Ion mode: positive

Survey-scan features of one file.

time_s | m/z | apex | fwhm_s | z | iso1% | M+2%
1009 | 584.612 | 1.4e1 | 3 | - | - | -
1009 | 100.511 | 6.1e0 | 3 | - | - | -
1009 | 578.573 | 4.2e1 | 18 | - | - | -
1009 | 636.650 | 3.1e1 | 3 | - | - | -
1009 | 577.552 | 2.6e1 | 4 | - | - | -
1009 | 105.956 | 8.9e0 | 4 | - | - | -
1010 | 524.516 | 2.7e1 | 7 | - | - | -
1010 | 583.596 | 2.0e1 | 4 | - | - | -
1010 | 495.456 | 1.1e1 | 6 | - | - | -
1010 | 626.669 | 1.1e1 | 4 | - | - | -
1010 | 124.082 | 8.6e0 | 4 | - | - | -
1010 | 619.591 | 3.0e1 | 14 | - | - | -
1010 | 603.556 | 1.9e1 | 5 | - | - | -
1010 | 436.357 | 1.8e1 | 4 | - | - | -
1010 | 394.310 | 1.5e1 | 4 | - | - | -
1011 | 564.553 | 3.2e1 | 12 | - | - | -
1011 | 607.608 | 3.2e1 | 5 | - | - | -
1011 | 146.987 | 3.0e1 | 13 | - | - | -
1011 | 664.661 | 2.8e1 | 3 | - | - | -
1011 | 621.615 | 2.7e1 | 3 | - | - | -
1011 | 338.343 | 4.6e1 | 5 | - | - | -
1011 | 601.551 | 2.0e1 | 8 | - | - | -
1011 | 684.655 | 1.5e1 | 4 | - | - | -
1011 | 584.532 | 1.2e1 | 7 | - | - | -
1011 | 521.479 | 1.0e1 | 4 | - | - | -
1011 | 173.085 | 9.8e0 | 5 | - | - | -
1011 | 750.795 | 6.1e0 | 4 | - | - | -
1012 | 102.129 | 4.1e1 | 29 | - | - | -
1012 | 688.685 | 2.3e1 | 6 | - | - | -
1012 | 525.509 | 1.6e1 | 4 | - | - | -
1012 | 129.988 | 1.1e1 | 3 | - | - | -
1012 | 636.629 | 3.2e1 | 5 | - | - | -
1012 | 610.634 | 3.0e1 | 4 | - | - | -
1012 | 664.677 | 2.3e1 | 6 | - | - | -
1012 | 661.641 | 1.9e1 | 6 | - | - | -
1012 | 686.663 | 1.8e1 | 6 | - | - | -
1013 | 273.174 | 3.4e1 | 7 | - | - | -
1013 | 552.546 | 2.4e1 | 5 | - | - | -
1013 | 526.533 | 2.2e1 | 7 | - | - | -
1013 | 608.627 | 3.8e1 | 4 | - | - | -
1013 | 550.538 | 3.2e1 | 12 | - | - | -
1013 | 576.550 | 2.5e1 | 12 | - | - | -
1013 | 623.622 | 1.9e1 | 5 | - | - | -
1014 | 568.577 | 3.2e1 | 5 | - | - | -
1014 | 522.513 | 1.8e1 | 9 | - | - | -
1014 | 642.608 | 1.8e1 | 4 | - | - | -
1014 | 544.502 | 1.8e1 | 7 | - | - | -
1014 | 684.632 | 1.5e1 | 6 | - | - | -
1014 | 185.122 | 7.1e0 | 4 | - | - | -
1014 | 580.582 | 4.2e1 | 13 | - | - | -
1014 | 578.573 | 3.3e1 | 6 | - | - | -
1014 | 102.132 | 3.3e1 | 9 | - | - | -
1014 | 596.606 | 3.0e1 | 8 | - | - | -
1014 | 618.600 | 2.6e1 | 4 | - | - | -
1014 | 524.528 | 2.4e1 | 4 | - | - | -
1014 | 575.545 | 1.7e1 | 6 | - | - | -
1015 | 579.574 | 2.6e1 | 10 | - | - | -
1015 | 621.618 | 2.2e1 | 5 | - | - | -
1015 | 811.697 | 1.3e1 | 5 | - | - | -
1015 | 569.464 | 7.4e0 | 4 | - | - | -
1015 | 595.597 | 3.3e1 | 8 | - | - | -
1015 | 624.640 | 2.8e1 | 4 | - | - | -
1015 | 549.516 | 2.4e1 | 5 | - | - | -
1015 | 690.681 | 2.1e1 | 8 | - | - | -
1015 | 565.553 | 2.1e1 | 6 | - | - | -
1015 | 607.617 | 2.0e1 | 4 | - | - | -
1016 | 644.614 | 2.3e1 | 3 | - | - | -
1016 | 638.652 | 2.2e1 | 4 | - | - | -
1016 | 523.498 | 1.4e1 | 7 | - | - | -
1016 | 526.445 | 1.3e1 | 3 | - | - | -
1016 | 498.503 | 1.3e1 | 5 | - | - | -
1016 | 539.533 | 1.1e1 | 6 | - | - | -
1016 | 182.194 | 3.0e1 | 4 | - | - | -
1017 | 538.537 | 3.1e1 | 3 | - | - | -
1017 | 587.532 | 1.5e1 | 4 | - | - | -
1017 | 551.536 | 1.4e1 | 4 | - | - | -
1017 | 608.603 | 2.7e1 | 5 | - | - | -
1017 | 573.508 | 1.8e1 | 4 | - | - | -
1018 | 650.643 | 2.7e1 | 9 | - | - | -
1018 | 487.366 | 1.8e1 | 8 | - | - | -
1018 | 340.042 | 4.9e1 | 5 | - | - | -
1018 | 248.164 | 3.0e1 | 4 | - | - | -
1018 | 566.580 | 2.0e1 | 3 | - | - | -
1018 | 681.719 | 1.7e1 | 4 | - | - | -
1018 | 142.127 | 8.1e0 | 6 | - | - | -
1019 | 229.206 | 4.8e1 | 5 | - | - | -
1019 | 678.533 | 3.2e1 | 3 | - | - | -
1019 | 198.195 | 2.5e1 | 7 | - | - | -
1019 | 352.333 | 2.5e1 | 4 | - | - | -
1019 | 433.353 | 7.1e0 | 6 | - | - | -
1019 | 240.236 | 3.7e1 | 3 | - | - | -
1019 | 431.334 | 3.4e1 | 3 | - | - | -
1019 | 410.323 | 2.0e1 | 2 | - | - | -
1020 | 173.131 | 2.3e1 | 5 | - | - | -
1020 | 354.345 | 2.3e1 | 4 | - | - | -
1020 | 191.146 | 2.0e1 | 5 | - | - | -
1021 | 175.152 | 3.9e1 | 5 | - | - | -
1021 | 340.524 | 2.0e1 | 4 | - | - | -
1021 | 685.654 | 9.4e0 | 4 | - | - | -
1022 | 635.635 | 3.6e1 | 5 | - | - | -
1022 | 579.567 | 2.6e1 | 4 | - | - | -
1022 | 650.662 | 3.9e1 | 7 | - | - | -
1023 | 580.588 | 4.6e1 | 8 | - | - | -
1023 | 618.595 | 3.4e1 | 3 | - | - | -
1023 | 648.652 | 3.2e1 | 10 | - | - | -
1023 | 103.958 | 2.1e1 | 29 | - | - | -
1023 | 518.470 | 1.3e1 | 3 | - | - | -
1023 | 662.660 | 3.3e1 | 5 | - | - | -
1023 | 593.589 | 2.7e1 | 5 | - | - | -
1023 | 534.495 | 2.0e1 | 7 | - | - | -
1023 | 506.488 | 1.6e1 | 4 | - | - | -
1023 | 507.470 | 1.3e1 | 5 | - | - | -
1023 | 368.395 | 1.1e1 | 3 | - | - | -
1024 | 592.588 | 4.0e1 | 4 | - | - | -
1024 | 675.672 | 3.3e1 | 4 | - | - | -
1024 | 661.647 | 2.6e1 | 5 | - | - | -
1024 | 665.662 | 1.9e1 | 4 | - | - | -
1024 | 494.478 | 1.5e1 | 5 | - | - | -
1024 | 671.607 | 1.4e1 | 3 | - | - | -
1024 | 620.620 | 3.9e1 | 4 | - | - | -
1024 | 581.572 | 2.4e1 | 4 | - | - | -
1024 | 603.566 | 2.1e1 | 6 | - | - | -
1024 | 589.556 | 2.1e1 | 7 | - | - | -
1024 | 668.650 | 1.8e1 | 4 | - | - | -
1024 | 545.467 | 1.7e1 | 3 | - | - | -
1024 | 498.514 | 1.5e1 | 5 | - | - | -
1024 | 149.932 | 1.3e1 | 5 | - | - | -
1024 | 575.411 | 1.0e1 | 4 | - | - | -
1025 | 621.604 | 3.7e1 | 3 | - | - | -
1025 | 706.702 | 2.5e1 | 5 | - | - | -
1025 | 574.541 | 2.3e1 | 6 | - | - | -
1025 | 716.697 | 2.3e1 | 3 | - | - | -
1025 | 700.673 | 2.2e1 | 5 | - | - | -
1025 | 265.969 | 2.0e1 | 4 | - | - | -
1025 | 393.309 | 1.7e1 | 5 | - | - | -
1025 | 611.651 | 1.7e1 | 4 | - | - | -
1025 | 663.658 | 1.6e1 | 5 | - | - | -
1025 | 590.575 | 3.7e1 | 5 | - | - | -
1025 | 419.319 | 3.0e1 | 9 | - | - | -
1025 | 591.572 | 2.8e1 | 5 | - | - | -
1025 | 644.625 | 2.7e1 | 6 | - | - | -
1025 | 599.523 | 1.9e1 | 4 | - | - | -
1025 | 612.536 | 1.6e1 | 6 | - | - | -
1025 | 528.549 | 1.6e1 | 5 | - | - | -
1025 | 136.030 | 1.1e1 | 4 | - | - | -
1026 | 552.549 | 4.9e1 | 8 | - | - | -
1026 | 576.551 | 3.9e1 | 3 | - | - | -
1026 | 577.541 | 2.9e1 | 4 | - | - | -
1026 | 697.627 | 2.4e1 | 3 | - | - | -
1026 | 670.632 | 2.2e1 | 6 | - | - | -
1026 | 613.548 | 2.1e1 | 5 | - | - | -
1026 | 619.610 | 3.7e1 | 6 | - | - | -
1026 | 217.109 | 2.5e1 | 8 | - | - | -
1026 | 642.601 | 2.3e1 | 7 | - | - | -
1026 | 748.705 | 1.5e1 | 3 | - | - | -
1026 | 124.091 | 1.4e1 | 4 | - | - | -
1026 | 744.544 | 8.6e0 | 5 | - | - | -
1027 | 618.601 | 4.2e1 | 7 | - | - | -
1027 | 742.507 | 4.0e1 | 5 | 1 | 59 | -
1027 | 684.206 | 2.9e1 | 4 | - | - | -
1027 | 560.521 | 2.3e1 | 6 | - | - | -
1027 | 539.536 | 2.1e1 | 9 | - | - | -
1027 | 533.482 | 1.8e1 | 5 | - | - | -
1027 | 544.488 | 1.7e1 | 4 | - | - | -
1027 | 112.090 | 1.5e1 | 6 | - | - | -
1027 | 236.168 | 1.2e1 | 4 | - | - | -
1027 | 173.080 | 9.1e0 | 4 | - | - | -
1027 | 566.565 | 4.5e1 | 8 | - | - | -
1027 | 273.173 | 4.4e1 | 8 | - | - | -
1027 | 650.650 | 4.2e1 | 5 | 1 | 64 | -
1027 | 554.572 | 3.9e1 | 10 | - | - | -
1027 | 568.586 | 3.7e1 | 6 | - | - | -
1027 | 588.553 | 2.7e1 | 10 | - | - | -
1027 | 659.623 | 2.6e1 | 9 | - | - | -
1027 | 111.023 | 1.8e1 | 10 | - | - | -
1027 | 525.520 | 1.4e1 | 4 | - | - | -
1027 | 484.499 | 1.3e1 | 4 | - | - | -
1027 | 699.227 | 1.3e1 | 5 | - | - | -
1027 | 259.160 | 1.2e1 | 6 | - | - | -
1027 | 719.733 | 9.1e0 | 6 | - | - | -
1027 | 741.698 | 8.5e0 | 2 | - | - | -
1028 | 605.576 | 3.8e1 | 4 | - | - | -
1028 | 538.535 | 3.6e1 | 11 | - | - | -
1028 | 624.652 | 3.4e1 | 3 | - | - | -
1028 | 616.583 | 2.8e1 | 4 | - | - | -
1028 | 540.555 | 2.6e1 | 3 | - | - | -
1028 | 536.526 | 2.5e1 | 12 | - | - | -
1028 | 510.498 | 2.4e1 | 6 | - | - | -
1028 | 537.518 | 2.2e1 | 3 | - | - | -
1028 | 655.598 | 2.1e1 | 4 | - | - | -
1028 | 527.539 | 1.3e1 | 6 | - | - | -
1028 | 157.084 | 1.0e1 | 9 | - | - | -
1028 | 149.025 | 9.1e0 | 4 | - | - | -
1028 | 182.194 | 3.3e1 | 9 | - | - | -
1028 | 522.501 | 3.0e1 | 9 | - | - | -
1028 | 548.534 | 2.7e1 | 5 | - | - | -
1028 | 147.934 | 1.7e1 | 4 | - | - | -
1029 | 633.619 | 3.4e1 | 8 | - | - | -
1029 | 607.603 | 3.3e1 | 4 | - | - | -
1029 | 682.645 | 2.1e1 | 5 | - | - | -
1029 | 545.490 | 1.8e1 | 3 | - | - | -
1029 | 686.235 | 1.7e1 | 4 | - | - | -
1029 | 604.577 | 4.1e1 | 4 | - | - | -
1029 | 593.581 | 3.6e1 | 4 | - | - | -
1029 | 698.216 | 2.0e1 | 3 | - | - | -
1029 | 521.483 | 1.8e1 | 4 | - | - | -
1029 | 102.093 | 1.4e1 | 5 | - | - | -
1029 | 528.559 | 1.2e1 | 6 | - | - | -
1029 | 480.461 | 1.1e1 | 7 | - | - | -
1030 | 564.546 | 4.2e1 | 3 | - | - | -
1030 | 693.665 | 2.2e1 | 4 | - | - | -
1030 | 732.749 | 2.0e1 | 5 | - | - | -
1030 | 694.648 | 1.9e1 | 7 | - | - | -
1031 | 608.613 | 5.0e1 | 5 | - | - | -
1031 | 620.624 | 4.9e1 | 3 | - | - | -
1031 | 146.983 | 3.8e1 | 11 | - | - | -
1031 | 600.554 | 2.6e1 | 6 | - | - | -
1031 | 535.491 | 2.2e1 | 5 | - | - | -
1031 | 103.959 | 2.2e1 | 11 | - | - | -
1031 | 710.704 | 1.4e1 | 6 | - | - | -
1031 | 700.220 | 1.1e1 | 6 | - | - | -
1031 | 664.674 | 4.2e1 | 14 | - | - | -
1031 | 631.590 | 3.4e1 | 4 | - | - | -
1031 | 661.642 | 3.1e1 | 5 | - | - | -
1031 | 635.644 | 2.8e1 | 3 | - | - | -
1031 | 730.710 | 2.5e1 | 5 | - | - | -
1031 | 683.631 | 1.7e1 | 5 | - | - | -
1032 | 610.622 | 4.1e1 | 3 | - | - | -
1032 | 567.570 | 2.8e1 | 3 | - | - | -
1032 | 679.659 | 1.8e1 | 3 | - | - | -
1032 | 550.546 | 3.9e1 | 11 | - | - | -
1032 | 595.599 | 3.8e1 | 12 | - | - | -
1032 | 582.595 | 3.8e1 | 5 | - | - | -
1032 | 226.956 | 3.0e1 | 6 | - | - | -
1032 | 542.561 | 1.7e1 | 6 | - | - | -
1032 | 400.321 | 1.1e1 | 4 | - | - | -
1032 | 171.148 | 9.1e0 | 4 | - | - | -
1033 | 633.609 | 4.0e1 | 9 | - | - | -
1033 | 603.566 | 3.8e1 | 9 | - | - | -
1033 | 619.592 | 3.5e1 | 4 | - | - | -
1033 | 568.589 | 3.4e1 | 3 | - | - | -
1033 | 589.546 | 3.3e1 | 9 | - | - | -
1033 | 556.578 | 1.8e1 | 5 | - | - | -
1033 | 550.530 | 4.1e1 | 5 | - | - | -
1033 | 577.558 | 3.1e1 | 5 | - | - | -
1033 | 575.543 | 2.5e1 | 8 | - | - | -
1033 | 663.494 | 1.8e1 | 4 | - | - | -
1034 | 696.653 | 3.3e1 | 4 | - | - | -
1034 | 548.516 | 3.2e1 | 8 | - | - | -
1034 | 526.445 | 2.3e1 | 7 | - | - | -
1034 | 129.991 | 1.9e1 | 7 | - | - | -
1034 | 697.644 | 1.8e1 | 4 | - | - | -
1034 | 602.567 | 4.6e1 | 7 | - | - | -
1034 | 620.614 | 4.5e1 | 4 | - | - | -
1034 | 618.598 | 4.5e1 | 3 | - | - | -
1034 | 605.587 | 3.9e1 | 13 | - | - | -
1034 | 579.555 | 3.3e1 | 3 | - | - | -
1034 | 621.623 | 3.0e1 | 5 | - | - | -
1034 | 265.969 | 2.4e1 | 5 | - | - | -
1034 | 341.279 | 1.0e1 | 5 | - | - | -
1035 | 596.608 | 4.7e1 | 8 | - | - | -
1035 | 538.544 | 4.1e1 | 3 | - | - | -
1035 | 607.594 | 3.6e1 | 12 | - | - | -
1035 | 704.694 | 2.4e1 | 4 | - | - | -
1035 | 522.497 | 2.4e1 | 5 | - | - | -
1035 | 158.967 | 2.0e1 | 5 | - | - | -
1035 | 482.423 | 1.8e1 | 5 | - | - | -
1035 | 444.336 | 1.4e1 | 5 | - | - | -
1035 | 563.542 | 2.8e1 | 6 | - | - | -
1035 | 534.507 | 2.7e1 | 6 | - | - | -
1035 | 551.531 | 2.4e1 | 4 | - | - | -
1035 | 535.501 | 2.4e1 | 4 | - | - | -
1035 | 516.464 | 9.1e0 | 4 | - | - | -
1036 | 443.347 | 3.5e1 | 9 | - | - | -
1036 | 537.535 | 2.3e1 | 3 | - | - | -
1036 | 685.645 | 1.9e1 | 11 | - | - | -
1036 | 674.647 | 3.0e1 | 4 | - | - | -
1036 | 629.602 | 2.7e1 | 3 | - | - | -
1036 | 226.961 | 2.4e1 | 7 | - | - | -
1036 | 547.493 | 2.2e1 | 7 | - | - | -
1036 | 525.514 | 2.1e1 | 6 | - | - | -
1036 | 520.492 | 2.0e1 | 5 | - | - | -
1036 | 147.939 | 1.0e1 | 5 | - | - | -
1036 | 766.744 | 5.1e0 | 3 | - | - | -
1037 | 621.616 | 4.0e1 | 5 | - | - | -
1037 | 146.986 | 3.9e1 | 10 | - | - | -
1037 | 688.666 | 3.5e1 | 5 | - | - | -
1037 | 524.528 | 3.4e1 | 11 | - | - | -
1037 | 536.535 | 2.8e1 | 5 | - | - | -
1037 | 553.550 | 2.4e1 | 5 | - | - | -
1037 | 217.108 | 2.0e1 | 5 | - | - | -
1037 | 584.610 | 1.8e1 | 3 | - | - | -
1037 | 112.093 | 1.5e1 | 3 | - | - | -
1037 | 229.138 | 9.1e0 | 4 | - | - | -
1037 | 623.623 | 3.5e1 | 4 | - | - | -
1037 | 637.645 | 3.1e1 | 4 | - | - | -
1037 | 615.560 | 2.7e1 | 5 | - | - | -
1037 | 571.493 | 2.1e1 | 2 | - | - | -
1037 | 628.585 | 2.1e1 | 5 | - | - | -
1037 | 599.505 | 1.7e1 | 3 | - | - | -
1037 | 555.453 | 1.2e1 | 6 | - | - | -
1037 | 597.486 | 9.1e0 | 5 | - | - | -
1038 | 540.551 | 3.9e1 | 8 | - | - | -
1038 | 601.535 | 2.8e1 | 6 | - | - | -
1038 | 670.636 | 2.2e1 | 5 | - | - | -
1038 | 158.970 | 1.8e1 | 5 | - | - | -
1038 | 678.684 | 3.7e1 | 5 | - | - | -
1038 | 586.534 | 2.3e1 | 5 | - | - | -
1038 | 675.652 | 2.1e1 | 7 | - | - | -
1038 | 691.710 | 1.8e1 | 4 | - | - | -
1038 | 250.188 | 1.2e1 | 6 | - | - | -
1039 | 609.620 | 3.9e1 | 4 | - | - | -
1039 | 674.664 | 3.8e1 | 13 | - | - | -
1039 | 652.651 | 3.8e1 | 12 | - | - | -
1039 | 626.588 | 2.8e1 | 6 | - | - | -
1039 | 562.525 | 2.4e1 | 4 | - | - | -
1039 | 508.491 | 1.7e1 | 6 | - | - | -
1039 | 136.031 | 9.1e0 | 6 | - | - | -
1039 | 182.195 | 3.4e1 | 3 | - | - | -
1039 | 682.663 | 2.7e1 | 3 | - | - | -
1039 | 545.499 | 1.7e1 | 6 | - | - | -
1039 | 699.620 | 1.3e1 | 5 | - | - | -
1040 | 646.621 | 4.3e1 | 5 | - | - | -
1040 | 576.549 | 3.9e1 | 12 | - | - | -
1040 | 676.674 | 3.9e1 | 6 | - | - | -
1040 | 273.173 | 3.7e1 | 4 | - | - | -
1040 | 559.497 | 2.5e1 | 7 | - | - | -
1040 | 406.338 | 1.7e1 | 7 | - | - | -
1040 | 484.500 | 1.0e1 | 6 | - | - | -
1040 | 566.568 | 4.9e1 | 11 | - | - | -
1040 | 636.627 | 4.1e1 | 4 | - | - | -
1040 | 522.505 | 2.5e1 | 8 | - | - | -
1040 | 716.699 | 2.2e1 | 3 | - | - | -
1040 | 506.469 | 1.6e1 | 5 | - | - | -
1041 | 602.576 | 3.6e1 | 5 | - | - | -
1041 | 692.702 | 2.9e1 | 5 | - | - | -
1041 | 487.379 | 2.8e1 | 4 | - | - | -
1041 | 628.567 | 2.5e1 | 3 | - | - | -
1041 | 671.621 | 1.9e1 | 11 | - | - | -
1041 | 748.751 | 1.4e1 | 5 | - | - | -
1041 | 588.545 | 3.1e1 | 5 | - | - | -
1041 | 642.593 | 2.5e1 | 5 | - | - | -
1041 | 549.526 | 2.4e1 | 4 | - | - | -
1042 | 582.597 | 4.7e1 | 5 | - | - | -
1042 | 590.565 | 4.4e1 | 2 | 1 | 60 | -
1042 | 644.609 | 4.2e1 | 11 | - | - | -
1042 | 593.587 | 3.9e1 | 6 | - | - | -
1042 | 720.702 | 3.3e1 | 5 | - | - | -
1042 | 631.594 | 3.0e1 | 2 | - | - | -
1042 | 567.582 | 2.7e1 | 5 | - | - | -
1042 | 229.149 | 1.9e1 | 4 | - | - | -
1042 | 525.521 | 1.9e1 | 6 | - | - | -
1042 | 542.576 | 1.4e1 | 4 | - | - | -
1042 | 452.421 | 1.4e1 | 6 | - | - | -
1042 | 514.540 | 1.2e1 | 6 | - | - | -
1042 | 624.643 | 3.6e1 | 5 | - | - | -
1042 | 548.525 | 2.7e1 | 4 | - | - | -
1042 | 656.613 | 2.3e1 | 4 | - | - | -
1042 | 684.654 | 1.5e1 | 4 | - | - | -
1042 | 259.156 | 1.3e1 | 5 | - | - | -
1042 | 326.877 | 8.4e0 | 4 | - | - | -
1043 | 660.656 | 4.1e1 | 4 | - | - | -
1043 | 339.355 | 3.8e1 | 3 | - | - | -
1043 | 536.535 | 2.5e1 | 4 | - | - | -
1043 | 112.091 | 2.3e1 | 5 | - | - | -
1043 | 102.087 | 1.5e1 | 4 | - | - | -
1043 | 555.469 | 1.4e1 | 3 | - | - | -
1043 | 619.596 | 3.5e1 | 4 | - | - | -
1043 | 615.562 | 3.0e1 | 8 | - | - | -
1043 | 487.368 | 2.5e1 | 9 | - | - | -
1043 | 665.672 | 2.0e1 | 6 | - | - | -
1043 | 725.700 | 8.1e0 | 3 | - | - | -
1044 | 536.522 | 3.2e1 | 5 | - | - | -
1044 | 217.108 | 2.5e1 | 5 | - | - | -
1044 | 657.616 | 1.8e1 | 5 | - | - | -
1044 | 147.936 | 1.4e1 | 7 | - | - | -
1044 | 729.633 | 1.4e1 | 4 | - | - | -
1044 | 607.603 | 4.5e1 | 7 | - | - | -
1044 | 603.562 | 3.7e1 | 10 | - | - | -
1044 | 623.623 | 3.5e1 | 4 | - | - | -
1044 | 711.648 | 1.0e1 | 7 | - | - | -
1045 | 652.667 | 3.3e1 | 7 | - | - | -
1045 | 678.667 | 3.3e1 | 4 | - | - | -
1045 | 694.643 | 2.8e1 | 4 | - | - | -
1045 | 663.448 | 8.1e0 | 6 | - | - | -
1045 | 273.174 | 3.8e1 | 7 | - | - | -
1045 | 534.504 | 2.2e1 | 5 | - | - | -
1045 | 585.537 | 1.8e1 | 4 | - | - | -
1045 | 626.562 | 1.6e1 | 4 | - | - | -
1045 | 557.483 | 1.0e1 | 4 | - | - | -
1045 | 717.727 | 8.6e0 | 4 | - | - | -
1045 | 513.532 | 6.1e0 | 4 | - | - | -
1046 | 554.564 | 4.4e1 | 21 | - | - | -
1046 | 616.589 | 3.8e1 | 3 | - | - | -
1046 | 690.686 | 3.7e1 | 4 | - | - | -
1046 | 534.492 | 2.6e1 | 5 | - | - | -
1046 | 696.655 | 2.6e1 | 4 | - | - | -
1046 | 686.662 | 2.5e1 | 3 | - | - | -
1046 | 512.520 | 2.5e1 | 9 | - | - | -
1046 | 643.592 | 2.4e1 | 14 | - | - | -
